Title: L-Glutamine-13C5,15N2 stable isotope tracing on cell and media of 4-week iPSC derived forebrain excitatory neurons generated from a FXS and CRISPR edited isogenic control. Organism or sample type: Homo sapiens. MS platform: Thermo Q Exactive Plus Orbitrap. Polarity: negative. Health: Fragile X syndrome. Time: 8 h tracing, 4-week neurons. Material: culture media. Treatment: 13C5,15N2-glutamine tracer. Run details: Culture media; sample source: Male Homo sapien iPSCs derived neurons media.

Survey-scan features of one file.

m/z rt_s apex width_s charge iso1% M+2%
107.035 190 9.1e6 43 - - -
83.024 190 6.1e6 32 - - -
94.979 192 2.1e6 79 - - -
126.935 192 1.3e6 19 - - -
183.066 202 1.8e6 16 1 11 -
94.979 205 1.9e6 22 - - -
129.055 205 1.7e6 33 - - -
106.040 208 1.8e7 7 - - -
83.024 209 4.4e6 10 - - -
91.029 209 3.3e6 65 - - -
166.054 216 1.1e6 131 - - -
87.044 221 1.7e6 32 - - -
106.040 224 2.0e7 12 - - -
122.035 224 1.4e6 64 - - -
94.979 228 2.4e6 14 - - -
106.040 235 1.9e7 6 - - -
107.035 237 8.5e6 45 - - -
92.024 237 2.0e6 74 1 4 -
130.040 237 1.9e6 65 - - -
136.051 237 1.6e6 71 - - -
123.055 237 1.4e6 92 - - -
122.035 237 1.4e6 10 1 6 -
106.040 255 2.0e7 10 - - -
136.051 255 1.6e6 13 - - -
110.975 257 2.1e6 14 - - -
94.979 262 2.5e6 32 - - -
218.103 264 3.7e7 32 1 10 1
437.215 264 2.3e6 23 1 22 -
73.028 267 1.8e6 26 - - -
136.051 268 2.4e6 7 1 8 -
109.040 270 7.5e6 66 - - -
83.024 270 7.3e6 23 - - -
91.029 270 4.7e6 42 1 6 3
134.035 270 3.1e6 66 - - -
94.979 270 2.8e6 11 - - -
92.024 270 2.8e6 23 1 6 -
82.029 270 2.6e6 66 - - -
123.055 270 2.1e6 26 - - -
81.044 270 1.8e6 89 - - -
99.019 270 1.5e6 53 - - -
108.019 270 1.3e6 23 - - -
95.024 270 1.2e6 23 - - -
98.024 270 1.1e6 118 - - -
107.035 272 1.4e7 21 1 5 -
132.056 272 7.0e6 34 - - -
121.051 272 2.8e6 21 - - -
148.051 272 2.7e6 19 1 8 -
133.051 272 2.5e6 21 1 6 -
150.066 272 2.1e6 53 - - -
124.051 272 1.8e6 53 - - -
107.043 272 1.7e6 21 - - -
147.067 272 1.7e6 21 1 8 -
82.040 274 1.7e6 21 - - -
110.035 274 1.4e6 23 - - -
136.051 278 2.1e6 6 - - -
94.989 284 3.3e6 21 - - -
148.051 284 2.2e6 4 - - -
136.051 285 1.9e6 6 - - -
164.071 288 1.2e7 14 1 9 -
94.979 291 3.5e6 14 - - -
106.040 295 1.8e7 4 - - -
91.029 295 3.3e6 4 - - -
328.046 296 2.0e7 23 1 11 -
89.023 297 8.5e6 7 - - -
267.066 297 1.1e6 21 1 11 -
89.023 301 1.1e7 4 - - -
145.051 303 7.2e6 30 - - -
131.035 303 5.4e6 17 - - -
91.029 303 5.2e6 11 - - -
130.040 303 3.7e6 30 1 7 -
105.045 303 3.1e6 53 - - -
122.035 303 2.9e6 30 1 5 -
136.051 303 2.9e6 7 1 5 -
90.008 303 2.4e6 6 - - -
172.062 303 1.8e6 17 - - -
144.056 303 1.7e6 29 - - -
93.008 303 1.6e6 17 - - -
202.073 303 1.5e6 6 - - -
177.077 303 1.4e6 29 - - -
173.046 303 1.4e6 24 - - -
149.046 303 1.3e6 17 - - -
133.040 303 1.2e6 17 - - -
214.073 303 1.1e6 17 - - -
158.046 303 1.1e6 17 - - -
116.024 303 1.0e6 29 - - -
94.979 304 3.6e6 26 - - -
136.051 308 2.3e6 9 - - -
105.045 308 2.2e6 16 - - -
123.055 308 2.0e6 41 1 6 -
82.040 308 1.8e6 30 - - -
89.023 310 1.0e7 10 1 4 -
136.051 315 1.7e6 6 - - -
130.086 317 1.4e7 20 - - -
196.072 317 8.5e6 17 1 9 -
91.029 321 2.8e6 7 - - -
128.034 322 1.5e6 8 - - -
91.029 327 5.6e6 7 - - -
130.040 327 3.9e6 8 - - -
94.979 327 3.9e6 8 - - -
105.045 327 3.3e6 17 - - -
